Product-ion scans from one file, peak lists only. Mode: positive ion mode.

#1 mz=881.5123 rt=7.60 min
212.077(5) | 255.969(6)
261.098(5) | 286.991(100)
416.185(6) | 540.334(6)
604.537(33) | 643.935(6)
813.701(7) | 881.510(58)

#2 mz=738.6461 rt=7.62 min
86.096(2) | 184.074(100)

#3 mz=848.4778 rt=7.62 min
75.962(11) | 86.097(15)
146.982(58) | 184.073(13)
211.249(11) | 217.927(11)
293.344(11) | 386.336(12)
445.358(11) | 523.467(15)
545.453(62) | 669.448(66)
673.061(13) | 728.523(100)

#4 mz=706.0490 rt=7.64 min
184.073(100)

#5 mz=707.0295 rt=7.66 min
86.097(2) | 184.074(100)
185.077(4)

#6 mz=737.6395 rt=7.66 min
184.074(100)

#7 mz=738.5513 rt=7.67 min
184.074(100)

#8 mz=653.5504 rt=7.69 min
57.070(20) | 70.078(11)
71.086(17) | 79.055(12)
81.070(18) | 91.054(16)
93.070(19) | 95.086(25)
109.101(12) | 117.070(13)
119.086(19) | 123.117(11)
159.117(14) | 653.550(100)

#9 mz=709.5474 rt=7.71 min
59.050(2) | 85.050(2)
159.925(3) | 184.074(100)
185.077(33) | 186.078(28)
187.081(3) | 329.938(3)
537.900(3) | 701.193(3)

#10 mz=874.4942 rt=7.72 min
86.097(13) | 146.982(62)
170.993(8) | 182.987(6)
185.102(7) | 242.914(6)
549.487(11) | 571.467(43)
695.461(44) | 754.532(100)

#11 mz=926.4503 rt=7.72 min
149.980(12) | 168.069(12)
184.073(45) | 187.820(11)
372.389(12) | 741.445(76)
816.787(12) | 828.478(100)

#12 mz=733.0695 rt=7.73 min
184.073(100) | 185.077(4)

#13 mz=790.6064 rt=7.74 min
184.074(100) | 649.517(3)
732.558(8)

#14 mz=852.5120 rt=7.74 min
118.081(8) | 144.986(9)
146.982(42) | 149.969(9)
184.075(11) | 189.035(9)
571.468(56) | 663.603(10)
695.460(55) | 754.535(100)

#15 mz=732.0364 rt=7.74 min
184.073(100)

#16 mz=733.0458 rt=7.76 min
86.097(2) | 184.073(100)
185.077(4)

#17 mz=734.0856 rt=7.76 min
86.096(2) | 184.073(100)
185.077(17) | 186.078(2)

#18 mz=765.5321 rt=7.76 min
57.070(5) | 67.054(5)
71.086(4) | 81.070(5)
85.101(3) | 95.086(5)
109.102(4) | 184.074(50)
577.519(11) | 578.520(14)
579.522(13) | 580.532(42)
623.500(13) | 624.507(100)

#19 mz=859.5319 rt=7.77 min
61.987(4) | 163.207(5)
184.074(55) | 283.019(100)
586.125(6) | 859.524(7)

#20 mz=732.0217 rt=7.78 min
184.073(100)

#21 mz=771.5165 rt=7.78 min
184.074(92) | 185.077(12)
195.003(100) | 577.519(10)
599.500(5) | 771.508(7)

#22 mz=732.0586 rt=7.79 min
184.073(100)

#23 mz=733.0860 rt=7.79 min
86.097(2) | 184.074(100)
185.077(5)

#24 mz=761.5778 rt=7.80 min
81.070(3) | 83.085(3)
95.086(5) | 97.101(3)
109.101(3) | 184.074(100)
185.077(35) | 186.078(19)
265.252(4) | 577.520(93)
761.578(3)

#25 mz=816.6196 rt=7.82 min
82.019(2) | 93.901(2)
147.949(2) | 151.898(2)
154.024(2) | 158.920(2)
160.061(2) | 169.953(2)
173.881(2) | 184.074(100)
243.123(2) | 261.830(2)
758.572(8)

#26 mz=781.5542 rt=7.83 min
86.097(3) | 146.982(2)
184.073(100)

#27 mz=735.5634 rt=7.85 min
86.096(3) | 184.073(100)
185.077(37) | 186.078(28)
187.082(3) | 735.563(4)

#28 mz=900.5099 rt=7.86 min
69.061(10) | 83.967(9)
146.982(49) | 185.796(10)
225.749(11) | 510.312(13)
597.483(72) | 657.480(13)
721.474(68) | 780.549(100)

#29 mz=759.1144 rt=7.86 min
86.096(2) | 184.073(100)
185.077(4)

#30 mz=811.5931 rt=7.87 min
86.097(3) | 184.074(100)
185.077(31) | 186.078(25)
207.999(17) | 341.304(10)
627.535(13) | 811.604(2)

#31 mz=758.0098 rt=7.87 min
184.073(100)

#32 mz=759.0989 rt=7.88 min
86.096(2) | 184.073(100)
185.077(4)

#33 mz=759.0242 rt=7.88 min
86.096(2) | 184.073(100)
185.077(3)

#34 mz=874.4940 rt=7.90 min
86.097(12) | 93.066(7)
105.896(7) | 146.982(51)
173.003(8) | 256.066(7)
345.762(8) | 443.315(8)
571.473(56) | 695.467(56)
754.539(100) | 779.162(10)
785.754(8) | 836.616(9)

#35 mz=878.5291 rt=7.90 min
67.029(41) | 69.060(46)
71.028(38) | 146.982(84)
209.105(56) | 494.598(48)
597.481(100) | 780.550(89)

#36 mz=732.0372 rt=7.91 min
86.096(2) | 184.073(100)

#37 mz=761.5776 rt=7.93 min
86.096(3) | 184.073(100)
185.077(36) | 186.078(25)
187.081(3) | 341.304(4)
577.519(22) | 761.582(3)

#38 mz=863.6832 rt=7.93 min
83.912(4) | 84.019(4)
94.065(3) | 145.037(4)
184.073(100) | 322.825(4)
341.306(6) | 394.259(5)
417.113(4) | 522.523(5)
603.535(33) | 623.568(5)
732.549(20)

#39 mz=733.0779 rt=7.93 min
184.073(100) | 185.077(5)

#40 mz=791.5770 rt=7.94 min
184.073(100) | 185.077(11)
650.522(19) | 733.561(5)

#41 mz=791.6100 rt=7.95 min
184.073(100) | 185.078(11)
650.522(10) | 733.553(3)

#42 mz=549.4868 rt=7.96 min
57.070(13) | 71.086(23)
81.070(16) | 95.086(24)
121.102(18) | 123.005(13)
130.030(12) | 189.074(15)
381.933(16) | 404.386(16)
545.625(14) | 549.484(100)

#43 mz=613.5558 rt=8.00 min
74.998(67) | 78.882(68)
83.086(100) | 120.048(79)
148.978(70) | 165.085(79)
188.887(80) | 241.150(76)
331.860(78) | 540.441(80)
575.493(88)

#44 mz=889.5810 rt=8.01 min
63.023(3) | 65.068(3)
76.094(2) | 85.872(3)
95.085(4) | 97.101(4)
109.101(3) | 184.073(62)
341.302(6) | 629.550(100)
630.556(4)

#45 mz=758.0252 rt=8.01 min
184.073(100)

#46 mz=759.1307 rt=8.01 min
86.096(2) | 184.073(100)
185.077(5)

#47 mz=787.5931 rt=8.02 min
86.097(2) | 95.086(6)
184.073(100) | 185.077(31)
186.078(20) | 187.082(2)
603.536(82) | 787.598(3)

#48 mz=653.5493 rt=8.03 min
52.048(17) | 67.055(23)
71.086(20) | 81.070(18)
133.100(19) | 344.848(18)
653.553(100)

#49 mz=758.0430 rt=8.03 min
86.096(2) | 184.073(100)

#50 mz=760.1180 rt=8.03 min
86.096(2) | 184.073(100)
185.077(17) | 186.078(2)

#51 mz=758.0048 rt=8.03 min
184.073(100)

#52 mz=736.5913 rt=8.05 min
81.892(3) | 129.849(4)
184.073(100) | 185.077(8)
186.079(5) | 220.928(4)
300.763(4) | 368.355(4)

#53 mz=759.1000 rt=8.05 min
86.097(2) | 184.074(100)
185.077(5)

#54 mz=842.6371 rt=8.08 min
59.993(3) | 81.972(3)
177.927(3) | 184.074(100)
203.853(3) | 359.433(3)
443.077(3) | 491.730(3)
784.574(5)

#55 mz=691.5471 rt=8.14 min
57.070(3) | 81.070(3)
83.086(4) | 95.086(4)
97.101(3) | 121.101(4)
184.074(64) | 185.077(9)
219.211(3) | 313.274(10)
314.278(9) | 549.489(10)
550.492(100) | 551.497(2)

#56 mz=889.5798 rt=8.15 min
79.990(7) | 80.068(8)
94.929(7) | 95.085(7)
115.134(8) | 143.967(7)
174.897(7) | 184.074(41)
341.307(13) | 490.668(8)
496.356(9) | 629.548(100)

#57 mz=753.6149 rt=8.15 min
184.074(100) | 753.612(3)

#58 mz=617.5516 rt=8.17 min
57.070(13) | 77.872(17)
81.070(30) | 95.085(15)
165.843(14) | 562.225(19)
617.547(100)

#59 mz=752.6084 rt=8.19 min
184.074(100)

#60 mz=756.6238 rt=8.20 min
86.096(3) | 184.073(100)
185.077(29) | 186.078(23)
187.081(3) | 756.613(4)

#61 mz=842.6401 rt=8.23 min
60.310(3) | 60.600(3)
63.872(3) | 91.374(22)
96.326(4) | 128.438(4)
134.567(3) | 184.073(100)
185.341(4) | 223.441(3)
243.100(3) | 784.573(8)

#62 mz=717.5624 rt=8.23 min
81.070(4) | 83.086(3)
95.086(5) | 97.101(3)
121.101(3) | 123.117(3)
135.117(3) | 184.073(100)
185.077(12) | 339.290(6)
340.293(6) | 575.505(9)
576.507(100) | 717.563(3)

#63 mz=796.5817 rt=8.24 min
184.073(100)

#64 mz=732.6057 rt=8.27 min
184.074(100) | 185.077(4)

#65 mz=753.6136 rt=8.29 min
184.074(100) | 753.615(3)

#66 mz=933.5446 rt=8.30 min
286.991(100) | 303.932(4)
367.428(4) | 656.567(18)
933.546(60)

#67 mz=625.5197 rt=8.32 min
177.221(70) | 244.146(78)
244.172(77) | 307.184(97)
625.519(100)

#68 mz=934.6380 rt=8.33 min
81.070(3) | 83.086(3)
97.101(3) | 205.196(3)
242.969(3) | 286.990(27)
287.990(4) | 318.378(3)
341.305(52) | 425.261(3)
441.144(3) | 507.816(3)
629.550(100) | 639.846(3)

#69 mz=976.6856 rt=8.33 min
87.930(4) | 88.112(100)
91.097(4) | 94.062(4)
474.524(4) | 541.455(3)
554.189(4) | 644.369(4)
826.700(4)

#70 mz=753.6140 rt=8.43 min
86.097(3) | 184.074(100)
753.622(2)

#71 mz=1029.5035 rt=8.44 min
163.967(6) | 222.205(6)
286.991(58) | 452.080(6)
629.070(7) | 731.109(8)
813.129(8) | 909.548(100)

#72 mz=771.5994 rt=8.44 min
86.097(2) | 184.074(100)
185.077(7) | 186.078(5)

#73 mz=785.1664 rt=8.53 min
86.096(2) | 184.073(100)
185.077(5)

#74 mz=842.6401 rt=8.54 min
184.074(100) | 491.187(2)
656.575(2) | 657.572(11)
784.590(12)

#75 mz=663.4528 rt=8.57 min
53.929(11) | 56.947(13)
114.105(14) | 378.433(16)
446.796(16) | 495.268(100)
551.326(99) | 607.387(70)

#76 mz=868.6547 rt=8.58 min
69.970(3) | 93.966(4)
184.073(100) | 185.798(4)
810.584(5)

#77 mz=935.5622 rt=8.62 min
94.125(4) | 134.147(5)
144.075(4) | 286.990(100)
372.082(4) | 514.484(6)
714.464(6) | 768.682(6)
821.332(7) | 935.556(44)

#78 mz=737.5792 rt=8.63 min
86.097(3) | 184.074(100)
185.077(36) | 186.078(27)
187.081(4) | 737.581(4)

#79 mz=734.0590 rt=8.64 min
184.074(100)

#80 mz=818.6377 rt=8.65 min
184.073(100) | 633.570(4)
760.587(9)

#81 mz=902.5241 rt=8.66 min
65.050(8) | 130.957(10)
146.982(42) | 189.094(11)
274.700(10) | 292.067(11)
577.516(15) | 599.503(55)
723.493(49) | 782.568(100)

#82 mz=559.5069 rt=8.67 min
67.055(96) | 69.938(70)
90.051(67) | 97.065(86)
97.101(76) | 109.101(92)
135.117(100) | 149.134(71)
386.778(83)

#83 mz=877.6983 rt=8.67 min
88.112(4) | 166.215(3)
180.155(3) | 184.074(100)
296.677(4) | 300.942(4)
393.843(4) | 479.066(4)
492.312(4) | 514.436(4)
760.584(13) | 826.075(4)
829.460(4)

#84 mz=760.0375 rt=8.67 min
184.073(100)

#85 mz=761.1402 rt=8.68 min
86.096(2) | 184.073(100)
185.077(4)

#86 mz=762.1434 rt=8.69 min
184.073(100) | 185.077(16)
186.078(2)

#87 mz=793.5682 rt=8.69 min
57.070(5) | 81.070(3)
95.086(8) | 97.102(4)
109.101(4) | 184.073(34)
265.254(3) | 266.255(4)
605.549(13) | 606.555(37)
607.560(36) | 608.467(5)
608.560(100) | 652.540(23)

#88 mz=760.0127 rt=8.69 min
184.074(100)

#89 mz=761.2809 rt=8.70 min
184.073(100) | 185.077(7)

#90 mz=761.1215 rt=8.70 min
86.096(2) | 184.073(100)
185.077(6)

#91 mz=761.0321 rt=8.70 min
86.096(2) | 184.073(100)
185.077(4)

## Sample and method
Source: Homo sapiens
Mass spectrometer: Thermo Q Exactive Orbitrap
Preparation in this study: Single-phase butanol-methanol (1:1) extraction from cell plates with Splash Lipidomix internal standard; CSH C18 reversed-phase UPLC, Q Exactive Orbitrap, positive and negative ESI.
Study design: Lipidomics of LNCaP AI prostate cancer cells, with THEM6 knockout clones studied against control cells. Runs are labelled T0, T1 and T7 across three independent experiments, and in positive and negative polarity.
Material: LNCaP AI cells
Strain: LNCaP AI
Method: positive polarity, reversed-phase C18
Extract: butanol-methanol (1:1)
Data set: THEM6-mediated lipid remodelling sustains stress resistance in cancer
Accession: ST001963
